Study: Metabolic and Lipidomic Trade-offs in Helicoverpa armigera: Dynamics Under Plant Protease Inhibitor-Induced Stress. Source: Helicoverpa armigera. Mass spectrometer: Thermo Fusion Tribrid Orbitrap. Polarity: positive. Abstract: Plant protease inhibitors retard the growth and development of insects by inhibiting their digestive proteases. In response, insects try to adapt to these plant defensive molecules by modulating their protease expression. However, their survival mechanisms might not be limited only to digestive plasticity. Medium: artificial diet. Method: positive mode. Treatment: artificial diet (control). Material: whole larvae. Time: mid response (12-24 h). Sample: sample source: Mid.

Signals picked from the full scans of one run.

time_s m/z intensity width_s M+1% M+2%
288 359.2879 1.2e5 13 - -
288 527.3764 9.7e4 18 - -
288 821.5128 8.2e4 11 57 45
288 370.4017 7.7e4 14 26 -
288 524.3905 6.5e4 16 - -
288 833.5087 4.4e4 35 - -
289 315.2399 1.1e5 16 - -
289 335.3398 7.0e4 20 - -
289 1082.9387 5.0e4 20 - -
289 717.5514 4.4e4 62 - -
291 1163.6937 9.2e4 11 71 48
293 973.5273 2.8e5 7 60 18
293 430.3862 9.5e4 13 - -
293 506.3568 4.5e4 14 - -
295 702.4894 1.2e6 13 44 11
295 681.3384 4.0e5 9 37 -
295 968.5719 2.6e5 9 59 18
295 675.2574 1.8e5 15 39 -
295 668.3436 1.1e5 9 32 -
295 440.4070 5.2e4 13 - -
297 834.5210 2.2e5 22 54 -
297 674.4930 1.1e5 16 35 -
297 688.4743 1.1e5 11 40 -
297 795.2578 6.7e4 7 - -
297 428.3870 6.0e4 11 - -
297 404.3244 5.4e4 18 - -
297 674.4864 4.9e4 15 - -
297 533.8390 4.4e4 84 - -
297 639.4218 4.3e4 16 - -
298 747.4010 9.3e5 11 48 12
298 812.5390 8.2e5 36 46 -
298 814.5550 6.8e5 33 57 14
298 701.4693 5.7e5 18 50 13
298 657.4321 5.4e5 16 38 10
298 727.2704 2.9e5 13 33 -
298 836.5371 2.2e5 22 60 21
298 721.5322 1.6e5 20 39 -
298 628.4958 1.5e5 130 - -
298 852.5318 1.0e5 22 57 -
298 317.2040 9.3e4 15 - -
298 545.3076 9.2e4 16 36 -
298 646.4331 5.2e4 29 - -
298 380.3472 4.9e4 13 - -
298 815.3886 4.9e4 13 - -
298 278.8913 4.7e4 115 - -
298 715.4849 4.3e4 7 - -
300 413.3346 3.0e5 13 23 -
300 445.2507 1.6e5 15 25 -
300 1083.7256 1.3e5 11 76 -
300 435.3164 1.1e5 15 - -
300 770.4923 7.6e4 13 45 -
300 703.5201 7.2e4 16 45 -
300 575.2554 6.3e4 15 - -
300 427.3865 5.8e4 16 - -
300 698.5158 5.6e4 16 - -
300 356.9069 5.4e4 53 - -
300 457.2983 5.1e4 9 - -
300 794.5281 4.5e4 40 - -
300 631.4145 4.4e4 13 - -
300 656.5061 4.4e4 20 - -
300 765.4957 4.4e4 15 - -
302 422.3449 5.0e5 13 26 -
302 443.2740 4.9e5 15 26 7
302 288.9200 3.3e5 55 - -
302 405.3184 3.2e5 13 21 -
302 828.5336 2.8e5 36 52 -
302 450.3525 2.5e5 13 26 -
302 256.2617 2.5e5 13 18 -
302 495.2872 2.5e5 13 27 -
302 584.4698 1.8e5 121 35 -
302 542.3183 1.5e5 22 - -
302 591.4585 1.3e5 27 - -
302 743.5144 8.6e4 16 52 -
302 492.8810 6.6e4 58 - -
302 428.3527 5.2e4 11 - -
302 339.1519 4.9e4 15 - -
302 488.2971 4.9e4 16 - -
302 776.5685 4.5e4 110 - -
302 328.8317 4.4e4 24 - -
304 572.3651 3.6e5 15 35 10
304 640.4745 2.3e5 29 35 -
304 380.3133 2.3e5 13 23 -
304 424.2771 1.8e5 13 27 -
304 544.3340 1.7e5 18 - -
304 746.5580 1.1e5 168 - -
304 719.5165 1.1e5 15 37 -
304 566.8852 8.0e4 51 - -
304 832.5054 7.9e4 35 - -
304 483.2711 6.5e4 15 38 -
304 609.4692 6.3e4 24 - -
304 492.2640 5.8e4 11 - -
304 402.2952 5.0e4 11 - -
304 373.2299 4.6e4 13 - -
304 414.8653 4.3e4 55 - -
306 810.5232 3.6e5 33 51 -
306 516.2957 9.1e4 16 32 -
306 850.5155 7.0e4 22 44 -
306 627.4192 6.5e4 29 36 -
306 635.4222 5.1e4 13 - -
306 634.8723 5.0e4 40 - -
306 306.8500 4.7e4 55 - -
306 854.5474 4.4e4 33 - -
308 631.4509 2.5e5 33 43 -
308 540.4436 2.1e5 47 32 -
308 650.4355 6.9e4 15 39 -
308 768.4764 4.7e4 26 - -
309 372.3446 7.6e5 15 23 -
309 326.3031 7.3e5 13 21 -
309 348.2849 1.5e5 15 15 -
309 653.4328 9.1e4 18 - -
309 622.4638 7.4e4 64 - -
309 394.3265 7.1e4 18 - -
309 651.4174 6.4e4 22 - -
309 343.2195 5.8e4 18 - -
309 450.3760 5.6e4 18 - -
309 378.3319 5.1e4 20 - -
311 482.3210 1.1e6 16 26 4
311 614.3367 4.0e5 11 27 -
311 504.3035 1.9e5 15 28 -
311 562.3234 1.7e5 13 26 -
311 682.3245 1.2e5 11 31 -
311 526.2844 9.7e4 16 - -
311 750.3109 5.5e4 15 - -
311 594.2720 4.5e4 13 - -
313 454.3861 5.8e5 18 31 5
313 617.3413 5.0e5 9 34 5
313 356.3498 2.8e5 16 32 -
313 669.3546 1.5e5 9 31 -
313 645.4298 9.8e4 29 - -
313 623.4226 7.5e4 9 - -
313 563.2618 6.7e4 16 - -
313 524.3906 6.3e4 16 - -
313 629.4991 6.2e4 115 - -
315 496.4176 2.2e5 31 29 -
315 386.3603 1.2e5 15 27 -
315 624.4432 1.0e5 11 34 -
315 357.3127 5.2e4 13 - -
315 834.6097 5.0e4 106 - -
317 702.5320 1.5e5 151 - -
317 676.4506 9.8e4 24 50 -
319 428.3132 9.6e4 13 32 -
320 541.3636 7.8e5 13 34 5
320 411.3012 3.4e5 11 27 -
320 374.3603 1.5e5 24 25 -
320 472.4330 1.5e5 15 33 -
320 790.5841 7.7e4 142 - -
320 586.4212 4.4e4 13 - -
322 452.3916 2.0e5 26 31 -
322 579.3193 1.3e5 13 33 -
322 416.3707 8.0e4 16 - -
322 340.3551 5.3e4 16 - -
322 395.2402 4.5e4 48 - -
324 335.2533 1.7e5 22 17 -
324 472.3967 1.6e5 16 27 -
326 424.8941 8.2e4 58 - -
326 508.3366 7.5e4 40 37 -
326 370.4019 6.0e4 11 - -
326 484.4330 5.2e4 16 - -
326 687.4769 4.6e4 49 - -
328 419.2741 3.1e5 13 28 -
328 565.3102 9.5e4 22 37 -
328 435.2480 7.6e4 9 - -
330 408.3657 1.2e5 24 22 -
330 681.3936 7.4e4 9 36 -
330 643.2889 7.3e4 9 - -
330 314.3032 6.2e4 18 - -
330 391.3392 5.4e4 18 - -
331 376.3161 3.3e5 20 24 -
331 442.3863 2.8e5 18 28 -
331 455.3104 2.6e5 13 32 -
331 621.3069 2.2e5 15 32 -
331 450.3548 7.8e4 15 - -
331 659.5095 6.6e4 139 - -
331 355.2970 6.5e4 15 - -
331 638.3334 6.3e4 11 - -
331 325.2716 6.0e4 13 - -
331 398.4331 5.3e4 16 - -
331 427.3545 5.3e4 13 - -
333 354.3343 3.8e5 22 27 -
333 450.3889 2.4e5 11 28 -
333 721.4248 6.5e4 9 - -
333 978.6227 5.1e4 15 - -
333 676.4371 4.9e4 11 55 -
333 747.5614 4.8e4 152 - -
335 683.5393 7.1e5 15 43 11
335 336.3238 2.3e5 20 21 -
335 415.2341 2.2e5 26 22 -
335 483.2212 2.1e5 20 21 -
335 745.5096 2.0e5 13 49 -
335 369.2378 1.7e5 16 21 -
335 593.4744 1.6e5 35 41 -
335 816.5712 1.3e5 24 - -
335 716.4692 1.1e5 13 - -
335 551.2082 9.4e4 18 29 -
335 505.2031 7.4e4 16 - -
335 284.8682 6.1e4 106 - -
335 686.5697 5.6e4 11 - -
335 804.5998 4.9e4 119 - -
335 473.1925 4.4e4 22 - -
337 331.2821 4.3e5 16 23 -
